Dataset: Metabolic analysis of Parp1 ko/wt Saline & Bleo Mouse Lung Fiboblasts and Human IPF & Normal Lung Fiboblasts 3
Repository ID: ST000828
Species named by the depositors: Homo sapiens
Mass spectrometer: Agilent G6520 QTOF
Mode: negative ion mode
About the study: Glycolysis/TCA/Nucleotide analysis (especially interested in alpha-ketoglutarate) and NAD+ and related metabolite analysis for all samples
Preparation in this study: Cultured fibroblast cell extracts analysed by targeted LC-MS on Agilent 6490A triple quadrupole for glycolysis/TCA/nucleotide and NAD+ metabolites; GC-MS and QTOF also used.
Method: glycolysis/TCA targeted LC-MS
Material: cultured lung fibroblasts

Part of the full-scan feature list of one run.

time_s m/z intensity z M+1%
1776 285.101 2.8e3 - -
1778 121.032 1.2e3 - -
1779 724.485 1.2e3 - -
1782 171.102 1.3e3 - -
1783 195.904 1.4e3 - -
1789 256.237 2.9e3 - -
1791 227.201 2.0e3 1 24
1791 265.147 1.5e3 - -
1794 284.267 1.4e3 - -
1796 297.152 1.1e3 - -
1797 263.053 1.6e3 - -
1798 256.235 3.0e3 - -
1798 253.216 1.7e3 - -
1805 241.217 3.0e3 - -
1810 253.217 1.2e3 - -
1814 605.996 2.0e3 - -
1820 248.043 1.8e3 - -
1822 195.905 1.3e3 - -
1824 157.122 2.9e3 - -
1825 137.890 1.3e3 - -
1835 691.971 1.5e3 - -
1852 605.996 2.0e3 - -
1852 1031.015 1.1e3 - -
1854 171.136 1.8e3 - -
1855 274.051 1.2e3 - -
1859 263.053 1.6e3 - -
1859 284.267 1.5e3 - -
1861 724.486 1.2e3 - -
1862 116.970 1.5e3 - -
1863 1040.038 5.3e4 1 26
1863 581.956 3.0e3 - -
1863 151.053 2.3e3 - -
1863 807.988 2.1e3 - -
1863 978.972 1.5e3 - -
1863 941.002 1.4e3 - -
1863 1008.002 1.2e3 - -
1863 935.965 1.2e3 - -
1863 715.974 1.1e3 - -
1864 248.043 1.8e3 - -
1865 137.891 1.2e3 - -
1868 235.182 1.2e3 - -
1869 345.088 1.2e3 - -
1870 274.050 1.5e3 - -
1871 265.146 1.3e3 - -
1874 176.894 1.1e3 - -
1877 121.032 1.3e3 - -
1881 116.971 1.5e3 - -
1883 171.137 1.7e3 - -
1889 154.946 2.4e3 - -
1891 177.039 1.1e3 - -
1896 208.073 1.5e3 - -
1903 235.179 1.3e3 - -
1913 121.033 1.2e3 - -
1915 176.044 2.2e3 - -
1915 281.247 1.4e3 1 32
1916 151.053 1.1e3 - -
1916 693.970 1.1e3 - -
1919 227.200 1.7e3 - -
1921 325.015 1.3e3 - -
1925 171.101 1.4e3 - -
1927 208.071 1.3e3 - -
1927 195.904 1.3e3 - -
1931 223.024 1.1e3 - -
1938 311.171 1.1e3 - -
1941 208.070 1.8e3 - -
1949 171.137 1.9e3 - -
1954 284.267 1.6e3 - -
1958 128.033 1.3e3 - -
1960 263.053 1.6e3 - -
1962 121.031 1.3e3 - -
1964 195.905 1.2e3 - -
1969 171.138 1.7e3 - -
1970 311.168 1.1e3 - -
1980 129.091 1.1e3 - -
1985 256.235 2.8e3 - -
1987 941.003 1.8e3 - -
1987 151.052 1.4e3 - -
1987 116.970 1.4e3 - -
1987 693.973 1.3e3 - -
1988 253.217 1.3e3 - -
1989 128.034 1.5e3 - -
1992 171.101 1.3e3 - -
1995 171.136 1.6e3 - -
1998 249.036 6.3e3 - -
2003 1008.003 1.3e3 1 27
2010 227.201 1.8e3 - -
2014 227.201 1.7e3 - -
2015 263.050 1.3e3 - -
2020 235.180 1.2e3 - -
2032 177.038 1.1e3 - -
2040 249.035 4.9e3 - -
2040 217.002 2.9e3 - -
2042 248.043 2.1e3 - -
2054 263.054 1.6e3 - -
2063 281.250 1.3e3 - -
2063 253.217 1.2e3 - -
2067 248.044 1.7e3 - -
2069 253.214 1.2e3 - -
2086 253.217 1.3e3 - -
2090 151.053 2.4e3 - -
